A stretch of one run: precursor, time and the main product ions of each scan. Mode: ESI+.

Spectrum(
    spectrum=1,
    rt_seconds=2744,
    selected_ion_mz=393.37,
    x=[95.0870,109.0970,111.1295,123.1167,137.1141,149.1136,151.1442,155.1450,165.1441,179.1573,183.1680,193.1645,197.1737,207.1682,211.1794,221.2306,225.1919,235.2009,239.1989,249.2234,253.2014,263.2361,267.2372,273.2738,277.3440,281.2607,295.2454,305.3484,309.2676,319.3761,323.3374,337.3582,347.4034,357.3574,375.3892,376.2894],
    RelativeIntensity=[3,5,3,4,5,3,6,2,7,5,6,5,5,5,4,5,6,5,10,7,9,5,11,2,3,12,14,4,16,2,10,8,8,12,100,14]
)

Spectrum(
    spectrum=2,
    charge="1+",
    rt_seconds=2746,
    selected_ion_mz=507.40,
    x=[253.0839,295.2939,409.4211,447.4378,448.4093,449.5362,451.3411,460.4390,461.4447,462.3692,471.5042,474.4951,489.4156,490.5543,507.3956],
    RelativeIntensity=[3,3,2,3,6,2,5,3,7,5,9,2,100,7,24]
)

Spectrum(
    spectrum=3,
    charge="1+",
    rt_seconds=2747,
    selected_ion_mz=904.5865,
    x=[285.2648,287.0324,343.3259,371.3114,385.1732,423.2092,470.3799,471.4401,474.4796,541.5353,544.5345,545.4026,627.7665,628.6694,629.6820,644.7562,645.6253,662.6438,701.4032,716.5332,719.7288,732.7476,745.6816,752.8208,785.6483,817.6702,819.6818,839.7725,844.8235,845.7407,859.7829,869.7704,886.6479,887.7973,892.9685,894.0883],
    RelativeIntensity=[9,13,7,17,9,7,8,12,12,8,7,11,8,9,8,19,13,9,13,16,18,8,8,12,10,46,13,7,10,13,11,30,100,63,11,8]
)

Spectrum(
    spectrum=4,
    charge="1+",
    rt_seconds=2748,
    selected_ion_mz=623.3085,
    x=[267.2105,322.0136,563.4529,567.3679,577.6509,604.8605,606.2002,614.9730],
    RelativeIntensity=[36,25,2,33,2,9,100,3]
)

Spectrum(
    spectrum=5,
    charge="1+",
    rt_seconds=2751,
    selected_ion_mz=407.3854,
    x=[95.0818,109.0812,123.1119,137.0977,141.1660,151.1336,155.0674,163.1323,169.1280,179.1869,183.1233,197.1566,207.1404,211.1598,221.1360,225.2149,235.2984,239.1953,253.1667,263.2634,267.2558,277.2707,281.2816,295.2199,305.2143,309.3582,319.3675,323.2852,333.3581,337.3144,349.3987,351.3574,361.4233,371.4195,389.3719,390.4463],
    RelativeIntensity=[3,6,8,9,4,10,6,3,10,6,9,11,7,11,7,15,5,19,15,4,21,5,22,26,5,16,4,21,10,15,3,15,21,9,100,9]
)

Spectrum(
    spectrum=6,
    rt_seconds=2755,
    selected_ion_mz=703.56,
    x=[184.0201,185.0379,186.0287,644.5785,683.5800,685.5295],
    RelativeIntensity=[100,30,12,2,3,19]
)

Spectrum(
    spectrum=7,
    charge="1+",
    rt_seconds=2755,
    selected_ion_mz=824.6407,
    x=[184.0730,199.1691,227.2001,255.2314,283.2626],
    RelativeIntensity=[22,3,94,100,4]
)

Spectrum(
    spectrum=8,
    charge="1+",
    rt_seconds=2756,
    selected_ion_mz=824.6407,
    x=[184.0266,199.1990,227.1845,255.1780,283.2469,299.3586,311.3100,359.3063,387.3260,639.5898,765.5977,806.6176,807.6503],
    RelativeIntensity=[5,2,77,100,3,2,2,2,3,5,4,14,5]
)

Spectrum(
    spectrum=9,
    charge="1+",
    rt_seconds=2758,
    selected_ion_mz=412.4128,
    x=[111.1042,125.1488,153.1665,167.2037,301.1444,352.3984,359.3976,366.4072,377.3998,394.4487,395.3756],
    RelativeIntensity=[3,2,2,6,6,5,6,6,53,100,28]
)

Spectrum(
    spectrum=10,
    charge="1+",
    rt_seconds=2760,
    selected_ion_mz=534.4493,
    x=[194.1966,237.2915,255.2369,261.2111,262.2268,291.1724,296.2715,308.3136,318.3039,320.2711,321.3412,331.2341,347.2217,362.2379,368.3882,392.7229,399.2994,408.3209,410.4664,423.3315,447.5255,453.5049,456.3071,471.3062,474.4446,478.3378,479.3962,480.2174,488.5565,498.4892,499.5930,506.6196,516.5732,517.5254,518.3730,525.7357],
    RelativeIntensity=[3,7,5,3,5,4,4,4,4,4,4,4,3,6,5,7,4,3,4,6,7,5,3,4,6,34,21,4,5,7,10,6,100,42,9,11]
)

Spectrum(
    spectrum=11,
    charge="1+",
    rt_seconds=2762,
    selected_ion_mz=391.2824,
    x=[113.0982,149.0170,167.0133,261.1479,277.7389,279.1599,373.3731],
    RelativeIntensity=[33,100,22,12,2,97,16]
)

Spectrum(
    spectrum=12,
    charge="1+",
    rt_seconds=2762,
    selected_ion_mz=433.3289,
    x=[83.1136,85.0910,99.1292,127.0849,141.0835,148.9712,191.1713,275.0593,289.0621,293.1102,307.1977,321.1697,335.2723,363.3477,375.4506,414.7158,415.4372,416.2915],
    RelativeIntensity=[3,34,16,55,75,31,2,99,100,24,20,4,3,3,4,3,24,4]
)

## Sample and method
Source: Homo sapiens
Mass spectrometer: LTQ Orbitrap Velos
Method: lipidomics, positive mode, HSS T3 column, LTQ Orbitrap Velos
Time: 24 h
Treatment: icMERS-CoV infection
Material: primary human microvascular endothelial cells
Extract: MPLEx chloroform phase (lipids)
Dataset: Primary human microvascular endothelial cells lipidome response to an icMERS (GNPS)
